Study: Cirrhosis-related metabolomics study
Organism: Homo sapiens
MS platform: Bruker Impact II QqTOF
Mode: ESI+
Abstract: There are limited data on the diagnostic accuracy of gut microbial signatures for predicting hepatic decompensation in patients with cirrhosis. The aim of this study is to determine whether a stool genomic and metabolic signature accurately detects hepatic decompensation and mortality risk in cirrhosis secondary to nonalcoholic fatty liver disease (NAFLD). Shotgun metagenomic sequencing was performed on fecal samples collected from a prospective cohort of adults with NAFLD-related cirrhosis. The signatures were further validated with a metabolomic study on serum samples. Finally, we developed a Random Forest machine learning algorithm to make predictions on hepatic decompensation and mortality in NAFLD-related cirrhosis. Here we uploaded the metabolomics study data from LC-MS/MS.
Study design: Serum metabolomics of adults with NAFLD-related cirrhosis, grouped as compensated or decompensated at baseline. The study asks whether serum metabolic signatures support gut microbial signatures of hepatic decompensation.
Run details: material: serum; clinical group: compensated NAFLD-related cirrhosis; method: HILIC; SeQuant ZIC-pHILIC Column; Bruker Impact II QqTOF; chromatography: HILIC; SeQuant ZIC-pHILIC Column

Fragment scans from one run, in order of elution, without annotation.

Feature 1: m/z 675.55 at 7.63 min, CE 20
Product m/z	RA
184.08	1.000
675.55	0.600

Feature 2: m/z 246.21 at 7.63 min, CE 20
Product m/z	RA
118.09	0.333
146.07	0.332
188.08	0.498
246.21	1.000

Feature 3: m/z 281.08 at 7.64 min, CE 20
Product m/z	RA
73.03	0.213
115.04	0.108
152.04	1.000
170.05	0.100

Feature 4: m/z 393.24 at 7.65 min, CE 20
Product m/z	RA
155.02	1.000

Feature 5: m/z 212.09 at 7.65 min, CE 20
Product m/z	RA
212.10	1.000

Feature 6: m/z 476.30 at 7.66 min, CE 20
Product m/z	RA
98.99	0.437
104.11	0.671
155.02	0.411
173.03	0.493
269.23	0.527
287.24	1.000
361.28	0.938
363.30	0.375
441.25	0.534
459.26	0.484

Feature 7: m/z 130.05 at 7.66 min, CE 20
Product m/z	RA
84.05	1.000
85.05	0.052
130.05	0.073

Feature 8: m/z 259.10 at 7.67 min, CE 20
Product m/z	RA
84.05	0.396
130.05	1.000
131.06	0.063

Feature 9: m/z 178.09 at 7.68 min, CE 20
Product m/z	RA
132.05	0.113
178.09	1.000

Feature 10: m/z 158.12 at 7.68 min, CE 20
Product m/z	RA
98.10	0.107
158.12	1.000

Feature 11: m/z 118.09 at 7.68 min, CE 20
Product m/z	RA
72.08	0.312
118.09	1.000

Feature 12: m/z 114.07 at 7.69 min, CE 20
Product m/z	RA
70.07	1.000

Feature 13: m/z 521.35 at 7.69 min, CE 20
Product m/z	RA
86.10	0.051
104.11	0.810
105.11	0.034
184.08	1.000
185.08	0.036
506.37	0.068
521.35	0.067

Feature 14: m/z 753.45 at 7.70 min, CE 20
Product m/z	RA
184.08	0.596
496.35	1.000
497.35	0.317

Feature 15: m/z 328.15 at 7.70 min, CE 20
Product m/z	RA
120.09	0.721
162.10	0.500
166.09	1.000
208.10	0.520
310.14	0.447

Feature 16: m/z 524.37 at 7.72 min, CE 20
Product m/z	RA
86.10	0.024
104.11	0.603
105.11	0.035
184.08	0.734
185.08	0.038
258.12	0.017
506.37	0.053
522.36	0.213
524.38	1.000

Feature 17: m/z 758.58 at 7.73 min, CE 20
Product m/z	RA
184.08	0.793
758.58	1.000

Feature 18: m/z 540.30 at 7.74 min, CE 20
Product m/z	RA
104.11	0.340
155.02	0.380
184.08	0.228
313.28	0.818
314.28	0.153
393.25	1.000
394.25	0.197
538.39	0.204

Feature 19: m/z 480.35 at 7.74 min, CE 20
Product m/z	RA
86.10	0.098
104.11	1.000
125.00	0.042
184.08	0.179
480.35	0.484

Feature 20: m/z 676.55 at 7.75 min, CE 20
Product m/z	RA
184.08	1.000
676.56	0.238

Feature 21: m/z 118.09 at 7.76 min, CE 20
Product m/z	RA
118.09	1.000

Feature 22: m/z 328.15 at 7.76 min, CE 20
Product m/z	RA
120.09	0.765
162.10	0.670
166.09	1.000
208.10	0.486
292.13	0.275
310.14	0.338

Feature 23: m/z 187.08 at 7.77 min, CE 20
Product m/z	RA
84.05	1.000
130.05	0.626

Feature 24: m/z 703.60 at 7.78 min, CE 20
Product m/z	RA
184.08	1.000
185.08	0.050
496.35	0.022
701.57	0.090
703.58	0.456

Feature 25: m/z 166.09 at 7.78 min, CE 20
Product m/z	RA
120.09	1.000

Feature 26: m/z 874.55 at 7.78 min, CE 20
Product m/z	RA
496.35	1.000

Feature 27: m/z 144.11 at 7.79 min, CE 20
Product m/z	RA
84.05	1.000
98.10	0.082
130.06	0.512
144.11	0.255

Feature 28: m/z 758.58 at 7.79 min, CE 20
Product m/z	RA
184.08	0.912
185.08	0.069
758.58	1.000

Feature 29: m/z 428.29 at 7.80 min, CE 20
Product m/z	RA
71.09	0.128
98.99	0.150
155.02	0.496
239.24	0.106
313.28	1.000
314.28	0.224
393.25	0.798
394.25	0.183

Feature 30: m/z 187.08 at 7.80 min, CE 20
Product m/z	RA
76.04	0.046
84.05	1.000
130.05	0.712

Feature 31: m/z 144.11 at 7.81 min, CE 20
Product m/z	RA
84.05	0.958
84.08	0.141
86.06	0.131
130.06	0.621
144.11	1.000

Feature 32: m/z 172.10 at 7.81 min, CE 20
Product m/z	RA
68.05	0.681
84.05	0.167
114.06	1.000
130.05	0.141

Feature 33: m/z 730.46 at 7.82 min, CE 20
Product m/z	RA
184.08	1.000
730.60	0.178

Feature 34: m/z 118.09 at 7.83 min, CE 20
Product m/z	RA
118.09	1.000

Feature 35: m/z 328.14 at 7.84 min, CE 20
Product m/z	RA
85.03	0.216
120.09	0.824
162.10	0.574
166.09	1.000
208.10	0.308
292.13	0.216
310.14	0.263
328.15	0.252

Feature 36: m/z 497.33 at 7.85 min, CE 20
Product m/z	RA
86.10	0.049
104.11	0.809
105.11	0.047
184.08	1.000
185.08	0.061
258.12	0.021
313.28	0.026
478.34	0.071
497.35	0.374

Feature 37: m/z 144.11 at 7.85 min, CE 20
Product m/z	RA
72.08	0.021
84.05	0.141
84.08	0.158
98.10	0.023
102.06	0.029
121.97	0.016
130.05	0.057
144.11	1.000

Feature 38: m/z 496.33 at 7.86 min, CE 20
Product m/z	RA
86.10	0.036
104.11	0.720
105.11	0.042
184.08	0.881
185.08	0.054
258.12	0.020
313.28	0.021
478.34	0.066
496.35	1.000

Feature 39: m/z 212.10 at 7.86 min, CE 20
Product m/z	RA
212.10	1.000

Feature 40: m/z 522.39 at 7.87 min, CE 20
Product m/z	RA
86.10	0.047
104.11	0.915
105.12	0.042
184.08	1.000
185.08	0.045
258.12	0.022
506.37	0.074
520.35	0.159
522.36	0.408

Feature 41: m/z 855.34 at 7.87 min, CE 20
Product m/z	RA
204.09	0.503
402.19	1.000

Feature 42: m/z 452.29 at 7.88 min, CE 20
Product m/z	RA
95.09	0.119
98.99	0.169
109.10	0.124
123.12	0.083
155.02	0.667
173.03	0.273
245.23	0.104
263.24	0.473
264.25	0.078
265.26	0.069
337.28	1.000
338.28	0.172
339.29	0.285
417.25	0.543
418.25	0.142
419.26	0.254

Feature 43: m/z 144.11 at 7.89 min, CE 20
Product m/z	RA
70.07	0.010
71.08	0.008
72.08	0.022
84.05	0.040
84.08	0.164
86.06	0.008
98.10	0.016
102.06	0.027
130.06	0.030
144.11	1.000

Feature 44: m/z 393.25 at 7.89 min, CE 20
Product m/z	RA
155.01	1.000

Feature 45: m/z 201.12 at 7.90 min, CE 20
Product m/z	RA
84.05	0.854
144.11	1.000

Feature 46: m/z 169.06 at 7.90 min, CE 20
Product m/z	RA
68.05	0.406
114.06	1.000

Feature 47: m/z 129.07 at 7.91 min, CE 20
Product m/z	RA
84.05	1.000
84.08	0.048
85.05	0.055

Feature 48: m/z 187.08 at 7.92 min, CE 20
Product m/z	RA
76.04	0.110
84.05	1.000
85.05	0.037
99.06	0.035
130.05	0.159

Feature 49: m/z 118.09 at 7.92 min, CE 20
Product m/z	RA
118.09	1.000

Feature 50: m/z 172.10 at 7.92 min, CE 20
Product m/z	RA
68.05	0.436
114.06	1.000

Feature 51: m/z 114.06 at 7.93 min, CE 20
Product m/z	RA
114.07	1.000

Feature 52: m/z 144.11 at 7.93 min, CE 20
Product m/z	RA
70.07	0.008
72.09	0.011
84.05	0.016
84.08	0.157
85.09	0.007
98.10	0.016
102.06	0.030
130.05	0.011
144.11	1.000

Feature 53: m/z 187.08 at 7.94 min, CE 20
Product m/z	RA
76.04	0.146
84.05	1.000
85.05	0.046
99.06	0.054
130.06	0.103
187.08	0.036

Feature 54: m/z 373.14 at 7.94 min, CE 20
Product m/z	RA
76.04	0.138
84.05	0.267
187.08	1.000
188.08	0.084

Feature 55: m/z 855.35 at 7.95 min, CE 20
Product m/z	RA
204.09	0.308
402.19	1.000
403.20	0.178
855.34	0.161

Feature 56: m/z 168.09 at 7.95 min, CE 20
Product m/z	RA
73.03	0.696
120.08	1.000

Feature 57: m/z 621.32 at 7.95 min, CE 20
Product m/z	RA
155.01	0.583
187.08	1.000
337.28	0.866
417.25	0.602

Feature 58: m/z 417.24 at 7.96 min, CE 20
Product m/z	RA
155.02	1.000

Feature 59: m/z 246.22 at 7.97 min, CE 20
Product m/z	RA
76.04	0.285
84.05	1.000
187.08	0.553
246.21	0.615

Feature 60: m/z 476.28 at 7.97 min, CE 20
Product m/z	RA
98.99	0.546
173.03	0.469
269.23	0.499
287.24	1.000
361.28	0.809
441.25	0.438
459.26	0.366

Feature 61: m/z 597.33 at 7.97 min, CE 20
Product m/z	RA
187.08	0.525
313.28	0.721
393.25	1.000

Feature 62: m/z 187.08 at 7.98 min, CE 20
Product m/z	RA
76.04	0.118
84.05	1.000
85.05	0.032
99.06	0.026
130.05	0.029
187.08	0.038

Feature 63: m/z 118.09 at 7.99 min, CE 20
Product m/z	RA
118.09	1.000

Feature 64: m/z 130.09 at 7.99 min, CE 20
Product m/z	RA
82.07	0.061
84.05	0.818
84.08	1.000
85.09	0.051
130.06	0.074
130.09	0.197

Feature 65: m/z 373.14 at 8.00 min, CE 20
Product m/z	RA
76.04	0.170
84.05	0.298
169.07	0.023
187.08	1.000
188.08	0.082

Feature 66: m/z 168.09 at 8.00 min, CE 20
Product m/z	RA
73.03	0.621
120.08	1.000

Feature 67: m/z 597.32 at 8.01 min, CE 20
Product m/z	RA
155.02	0.634
187.08	0.652
313.28	0.570
393.25	1.000
394.25	0.401

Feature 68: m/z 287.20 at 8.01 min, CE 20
Product m/z	RA
144.11	1.000

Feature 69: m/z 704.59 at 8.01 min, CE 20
Product m/z	RA
184.08	1.000
185.08	0.086
518.33	0.069
519.33	0.027
702.57	0.059
704.59	0.262

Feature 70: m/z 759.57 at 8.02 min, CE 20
Product m/z	RA
184.08	1.000
759.58	0.590

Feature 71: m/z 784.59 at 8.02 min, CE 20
Product m/z	RA
184.08	1.000
782.58	0.508
784.60	0.489

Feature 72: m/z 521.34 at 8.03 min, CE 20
Product m/z	RA
86.10	0.038
104.11	0.911
105.11	0.034
184.08	1.000
185.08	0.029
258.12	0.023
506.37	0.080
521.35	0.052

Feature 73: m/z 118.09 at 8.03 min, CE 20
Product m/z	RA
118.09	1.000

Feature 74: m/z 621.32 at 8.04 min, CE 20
Product m/z	RA
155.02	0.599
187.08	0.772
263.24	0.492
337.28	1.000
338.29	0.246
339.30	0.255
417.25	0.628
418.25	0.267
419.27	0.344
621.32	0.390
